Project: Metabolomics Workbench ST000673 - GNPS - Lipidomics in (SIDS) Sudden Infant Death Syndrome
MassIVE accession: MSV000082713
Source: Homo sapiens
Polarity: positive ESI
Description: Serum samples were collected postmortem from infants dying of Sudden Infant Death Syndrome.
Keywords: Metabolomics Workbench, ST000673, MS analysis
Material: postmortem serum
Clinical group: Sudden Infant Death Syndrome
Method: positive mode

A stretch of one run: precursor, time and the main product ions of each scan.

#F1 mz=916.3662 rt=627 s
610.8709,90
611.8777,999
612.8848,922
613.8903,363
614.8948,38

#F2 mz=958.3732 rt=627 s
59.0641,38
88.0759,16
88.1124,85
102.1285,43
958.3718,999

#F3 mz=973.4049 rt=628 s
74.0994,46
88.1139,79
102.1276,94
103.0894,15
602.5304,24
628.5256,24
905.7913,88
938.7018,45
938.7241,30
973.4097,999

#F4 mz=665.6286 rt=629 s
135.1171,17
147.1171,24
161.1326,29
175.1482,16
243.2103,19
367.3367,38
368.3392,56
369.3522,709
370.3559,999
648.5798,16

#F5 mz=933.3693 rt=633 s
74.0982,733
100.1123,78
612.8869,202
613.8892,80
627.9071,66
628.9138,337
629.9203,231
649.5139,337
650.5207,479
933.3701,999

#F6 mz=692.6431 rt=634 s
135.1181,16
147.1167,22
161.1316,26
162.1362,19
243.2107,17
244.2121,19
369.3509,447
370.3546,999
371.3588,647
675.5956,34

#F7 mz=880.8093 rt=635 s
577.5119,35
578.5201,80
579.5243,188
580.5259,239
581.5309,160
604.5322,32
605.5405,108
606.5417,138
607.5449,101
880.8109,999

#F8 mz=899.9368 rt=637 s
578.5178,402
599.5055,608
600.4980,978
600.6023,683
601.5159,695
602.5203,999
603.5293,184
812.6068,291
882.7649,685
882.8521,179

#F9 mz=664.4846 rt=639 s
367.3320,55
369.3511,999
496.2727,88
552.3309,142
608.3798,71
608.3950,128
629.5367,243
647.5396,163
647.5729,50
647.6735,59

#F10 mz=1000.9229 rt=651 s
88.1136,150
116.1428,18
579.5242,22
579.5508,79
689.6345,11
866.8083,35
866.8362,71
871.7869,18
982.7328,13
1000.9320,999

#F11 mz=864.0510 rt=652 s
563.5384,343
564.5419,745
577.5175,93
578.5223,192
589.5554,435
590.5572,999
604.5388,25
846.7936,263

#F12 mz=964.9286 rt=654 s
74.0971,27
116.1433,999
667.6105,47
904.7091,41
929.7169,55
929.7556,28
946.9133,73
947.7570,153
947.8431,49
964.9213,805

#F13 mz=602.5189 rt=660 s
88.1139,447
133.0863,17
177.1149,9
178.1232,5
356.2982,7
416.2475,22
417.2638,51
537.2625,9
602.5133,999

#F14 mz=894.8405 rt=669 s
579.5337,272
607.5646,571
621.5884,18
649.6066,17
807.5743,15
829.6666,65
836.6533,15
859.7077,56
877.7195,22
894.8468,999

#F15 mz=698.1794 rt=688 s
498.1484,17
521.1385,101
550.1783,13
594.1667,166
638.1541,999
656.1683,87
698.1749,546

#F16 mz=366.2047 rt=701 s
88.1135,690
181.0614,25
201.0462,128
223.1073,41
279.0934,999
279.1792,29
282.1843,24
331.2532,67
349.2020,19
349.2657,20

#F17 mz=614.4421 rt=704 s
133.0838,19
177.1115,17
281.0149,39
429.2309,158
555.1625,86
563.3336,34
579.3692,28
579.5366,27
597.4360,16
614.4460,999

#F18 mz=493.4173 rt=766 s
60.0842,19
88.1132,17
102.1287,999
103.1322,258
308.1125,19
363.1689,18
364.1771,39
419.2403,14
420.2343,35
476.2994,90

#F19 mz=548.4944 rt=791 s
88.1128,33
107.0493,158
149.0595,365
163.1119,51
167.0704,190
419.3517,811
475.4146,999
531.4130,32
531.4779,135
548.5024,925

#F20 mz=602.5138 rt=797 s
88.0765,31
88.1134,999
89.0621,21
133.0858,29
177.1104,23
415.2482,37
416.2600,113
417.2606,135
525.2198,31
585.4587,31

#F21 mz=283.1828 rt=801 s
88.1141,144
96.9506,90
102.9700,118
114.9622,999
162.9897,92
171.0240,336
196.1447,266
223.1075,102
227.0857,313
241.1547,96

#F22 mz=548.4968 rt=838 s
107.0496,181
149.0591,360
163.1114,55
167.0710,196
205.1212,45
219.1741,41
419.3518,811
475.4131,999
531.4769,175
548.5023,980

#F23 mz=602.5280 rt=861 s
88.0757,22
88.1133,999
133.0861,27
177.1115,17
415.2503,18
416.2596,94
417.2607,110
525.2210,36
537.2622,55
585.4507,31

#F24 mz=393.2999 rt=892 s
71.0876,62
149.0231,999
150.0263,995
151.0284,629
167.0334,129
168.0386,112
169.0381,82
280.1613,80
281.1651,107
315.9257,39

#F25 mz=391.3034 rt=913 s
57.0731,18
71.0879,29
113.1332,22
121.0289,17
149.0237,999
167.0343,127
261.1493,21
279.1596,73

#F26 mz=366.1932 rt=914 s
88.1133,551
201.0462,111
223.1050,34
279.0933,999
282.1803,35
296.9161,23
331.2521,38
349.1552,22
349.2514,27
366.1976,290

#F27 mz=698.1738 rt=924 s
498.1545,20
521.1382,128
550.1780,10
579.1459,17
594.1678,186
638.1570,999
656.1696,90
698.1790,533

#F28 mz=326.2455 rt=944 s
59.0516,47
88.1133,856
89.1160,46
181.0155,64
223.9804,50
239.1446,53
265.9881,98
309.1650,65
309.2271,351
326.2481,999

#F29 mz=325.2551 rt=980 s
88.1133,999
180.1753,80
208.1699,209
222.9767,87
223.1037,120
238.1548,219
242.1850,115
264.9875,212
283.1734,127
308.2622,127

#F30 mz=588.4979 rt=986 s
74.0976,265
88.1135,68
313.2357,50
571.4175,67
588.5009,999

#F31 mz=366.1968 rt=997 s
88.1134,552
181.0569,17
201.0460,108
223.1069,38
279.0933,999
282.1814,18
324.1908,19
331.2554,45
349.1959,17
366.1974,328

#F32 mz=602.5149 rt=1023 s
88.0772,10
88.1135,321
133.0849,9
416.2533,28
417.2584,38
525.2204,13
537.2637,9
585.4661,15
602.5129,999

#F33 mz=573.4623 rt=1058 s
59.0634,207
88.1130,5
573.4632,999

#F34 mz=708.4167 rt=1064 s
88.1112,785
482.7919,112
586.8544,372
593.5115,872
593.5317,499
646.8235,651
648.1461,217
648.1775,999
691.4917,269

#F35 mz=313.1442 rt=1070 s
65.0431,35
91.0557,652
142.0891,31
149.0231,999
205.0867,280
212.1364,70
239.0671,39
240.1418,40
296.1966,32
313.1422,696

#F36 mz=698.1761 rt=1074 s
369.3515,26
498.1546,15
521.1370,117
524.7732,17
550.1767,10
594.1645,170
638.1586,999
656.1706,99
681.4918,15
698.1763,490

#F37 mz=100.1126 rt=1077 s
53.0432,30
54.8918,11
55.0584,979
55.0802,12
58.0672,20
59.0620,19
59.0732,20
83.0872,966
100.1137,999

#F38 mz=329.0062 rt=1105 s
98.9843,869
162.9292,103
174.9914,468
176.9887,208
250.9995,291
252.9971,494
255.1182,82
269.1909,106
312.3248,103
329.0057,999
